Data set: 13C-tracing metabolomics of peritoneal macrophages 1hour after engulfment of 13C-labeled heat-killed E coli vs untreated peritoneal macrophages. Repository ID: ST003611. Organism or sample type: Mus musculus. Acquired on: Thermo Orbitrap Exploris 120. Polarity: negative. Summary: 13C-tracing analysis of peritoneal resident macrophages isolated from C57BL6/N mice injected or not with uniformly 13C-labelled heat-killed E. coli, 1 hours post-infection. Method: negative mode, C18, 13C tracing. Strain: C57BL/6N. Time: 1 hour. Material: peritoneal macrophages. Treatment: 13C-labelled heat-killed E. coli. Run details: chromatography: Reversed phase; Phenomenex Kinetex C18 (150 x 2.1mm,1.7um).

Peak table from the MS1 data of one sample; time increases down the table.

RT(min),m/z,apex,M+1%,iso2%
2.94,757.502,1.2e5,-,-
2.94,127.076,1.1e5,-,-
2.94,289.130,9.4e4,-,-
2.95,460.355,1.3e5,-,-
2.95,173.118,1.2e5,-,-
2.95,805.616,1.0e5,-,-
2.95,199.134,9.9e4,-,-
2.95,369.301,1.5e5,-,-
2.95,183.012,1.4e5,-,-
2.95,776.578,1.3e5,-,-
2.95,185.155,1.0e5,-,-
2.95,768.620,1.0e5,-,-
2.96,305.249,7.0e5,28,-
2.96,389.288,2.8e5,39,-
2.96,770.626,1.6e5,-,-
2.96,597.350,1.1e5,-,-
2.96,157.051,8.4e5,-,-
2.96,772.633,1.7e5,-,-
2.96,315.181,1.1e5,-,-
2.96,203.092,9.5e4,-,-
2.96,703.600,2.0e5,-,-
2.96,137.987,1.4e5,-,-
2.96,317.161,1.3e5,-,-
2.96,774.568,1.0e5,-,-
2.96,769.537,9.4e4,-,-
2.97,614.586,4.3e5,-,-
2.97,612.579,2.3e5,-,-
2.97,185.075,2.0e5,-,-
2.97,278.270,1.5e5,-,-
2.97,295.137,1.4e5,-,-
2.97,421.148,1.3e5,-,-
2.97,202.970,9.7e4,-,-
2.97,661.560,7.9e5,56,-
2.97,367.242,3.9e5,-,-
2.97,283.287,3.7e5,-,-
2.97,280.277,3.1e5,-,-
2.97,501.398,1.9e5,-,-
2.97,249.078,1.7e5,-,-
2.97,315.145,1.4e5,-,-
2.97,842.592,1.4e5,-,-
2.97,313.239,1.3e5,-,-
2.97,769.623,9.9e4,-,-
2.98,72.993,1.2e5,-,-
2.98,465.431,1.1e5,-,-
2.98,740.501,1.1e5,-,-
2.98,65.014,1.0e5,-,-
2.99,633.459,1.7e5,-,-
2.99,362.282,1.5e5,-,-
2.99,79.957,1.0e5,-,-
2.99,116.972,9.6e4,-,-
2.99,603.448,9.4e4,-,-
3.00,790.539,9.2e5,55,-
3.00,727.548,1.4e5,-,-
3.00,515.282,1.3e5,-,-
3.00,341.270,5.6e5,28,-
3.00,242.176,2.4e5,-,-
3.00,306.201,1.7e5,-,-
3.00,612.386,1.4e5,-,-
3.00,145.087,1.1e5,-,-
3.00,240.077,1.1e5,-,-
3.00,391.289,1.0e5,-,-
3.00,235.137,9.4e4,-,-
3.01,97.328,3.1e5,-,-
3.01,788.523,1.2e5,-,-
3.01,813.547,9.3e4,-,-
3.01,389.296,7.9e5,-,-
3.01,752.556,1.6e5,-,-
3.01,369.268,1.2e5,-,-
3.01,287.150,1.1e5,-,-
3.02,871.571,1.9e5,63,-
3.02,137.987,1.3e5,-,-
3.02,202.970,1.2e5,-,-
3.02,321.211,1.2e5,-,-
3.02,724.528,1.2e5,-,-
3.02,499.364,9.9e4,-,-
3.02,741.507,4.4e5,46,-
3.02,259.082,1.4e5,-,-
3.02,367.216,1.4e5,-,-
3.02,365.137,1.0e5,-,-
3.02,337.185,9.5e4,-,-
3.02,585.360,9.4e4,-,-
3.03,325.167,1.2e5,-,-
3.03,65.014,1.1e5,-,-
3.03,112.999,9.7e4,-,-
3.03,128.933,1.5e5,-,-
3.03,821.567,9.4e4,-,-
3.04,329.161,1.4e5,-,-
3.04,365.251,1.3e5,-,-
3.04,817.579,1.3e5,-,-
3.04,339.291,1.1e5,-,-
3.04,183.103,1.1e5,-,-
3.04,279.233,1.1e5,-,-
3.04,285.098,1.0e5,-,-
3.04,299.259,1.0e5,-,-
3.04,800.543,9.8e4,-,-
3.04,110.976,2.6e5,-,-
3.04,845.611,1.1e5,-,-
3.05,98.025,1.3e5,-,-
3.05,755.527,9.3e4,-,-
3.05,299.114,9.3e4,-,-
3.05,294.183,1.1e5,-,-
3.05,229.144,1.0e5,-,-
3.06,913.581,9.4e5,56,-
3.06,680.478,3.6e5,-,-
3.06,838.556,1.0e5,-,-
3.06,127.076,1.5e5,-,-
3.06,597.350,1.3e5,-,-
3.06,295.138,1.1e5,-,-
3.06,656.459,9.6e4,-,-
3.07,80.917,8.2e5,-,-
3.07,129.019,6.6e5,-,-
3.07,441.263,4.4e5,-,-
3.07,353.137,1.6e5,-,-
3.07,793.557,1.6e5,-,-
3.07,307.095,1.2e5,-,-
3.07,112.015,1.1e5,-,-
3.07,155.035,1.0e5,-,-
3.07,311.296,9.4e5,28,-
3.07,561.438,7.4e5,42,-
3.07,337.236,6.5e5,33,-
3.07,269.280,6.1e5,-,-
3.07,301.239,5.1e5,-,-
3.07,419.152,4.8e5,-,-
3.07,65.170,4.8e5,-,-
3.07,309.174,4.3e5,-,-
3.07,589.336,4.2e5,44,-
3.07,569.329,4.0e5,-,-
3.07,293.207,3.1e5,-,-
3.07,446.171,2.3e5,-,-
3.07,789.593,2.2e5,72,-
3.07,355.158,1.9e5,-,-
3.07,557.497,1.7e5,-,-
3.07,146.035,1.6e5,-,-
3.07,542.301,1.5e5,-,-
3.07,515.282,1.3e5,-,-
3.07,455.205,1.1e5,-,-
3.07,381.132,1.1e5,-,-
3.07,731.436,1.1e5,-,-
3.07,786.508,1.1e5,-,-
3.07,211.098,1.0e5,-,-
3.07,235.112,9.8e4,-,-
3.08,256.233,8.1e5,-,-
3.08,291.210,7.6e5,-,-
3.08,495.318,7.2e5,25,-
3.08,571.326,3.8e5,-,-
3.08,588.528,3.6e5,-,-
3.08,256.227,3.4e5,-,-
3.08,533.455,3.4e5,-,-
3.08,487.268,2.8e5,-,-
3.08,897.813,2.6e5,60,-
3.08,807.603,2.3e5,63,-
3.08,601.582,2.1e5,-,-
3.08,270.283,2.1e5,-,-
3.08,481.331,1.7e5,-,-
3.08,301.129,1.5e5,-,-
3.08,317.251,1.3e5,-,-
3.08,137.987,1.2e5,-,-
3.08,174.049,1.2e5,-,-
3.08,788.523,1.1e5,-,-
3.08,339.193,1.1e5,-,-
3.08,135.971,5.0e5,-,-
3.08,267.273,2.7e5,-,-
3.08,128.010,2.0e5,-,-
3.08,315.254,1.9e5,-,-
3.08,443.260,1.5e5,-,-
3.08,641.591,1.4e5,-,-
3.08,663.506,1.4e5,-,-
3.08,152.002,1.3e5,-,-
3.08,293.080,1.3e5,-,-
3.08,305.216,1.3e5,-,-
3.08,197.082,1.2e5,-,-
3.09,161.914,4.1e5,-,-
3.09,538.388,2.0e5,-,-
3.09,468.282,1.7e5,-,-
3.09,570.331,1.7e5,-,-
3.09,183.066,1.3e5,-,-
3.09,189.040,1.3e5,-,-
3.09,411.348,1.2e5,-,-
3.09,337.185,1.2e5,-,-
3.09,642.595,9.8e4,-,-
3.09,173.046,1.1e6,-,-
3.09,485.271,5.3e5,-,-
3.09,393.296,2.3e5,-,-
3.09,313.192,1.7e5,-,-
3.09,411.179,9.7e4,-,-
3.09,279.100,9.4e4,-,-
3.09,227.015,1.5e5,-,-
3.09,130.957,1.4e5,-,-
3.09,397.163,1.4e5,-,-
3.09,795.551,1.3e5,-,-
3.09,401.141,1.1e5,-,-
3.09,329.161,9.4e4,-,-
3.10,536.406,1.1e5,-,-
3.10,287.150,1.1e5,-,-
3.10,168.989,2.1e5,-,-
3.10,342.173,1.3e5,-,-
3.10,160.938,1.1e5,-,-
3.11,736.529,1.2e5,-,-
3.11,241.145,9.2e4,-,-
3.11,80.917,7.5e5,-,-
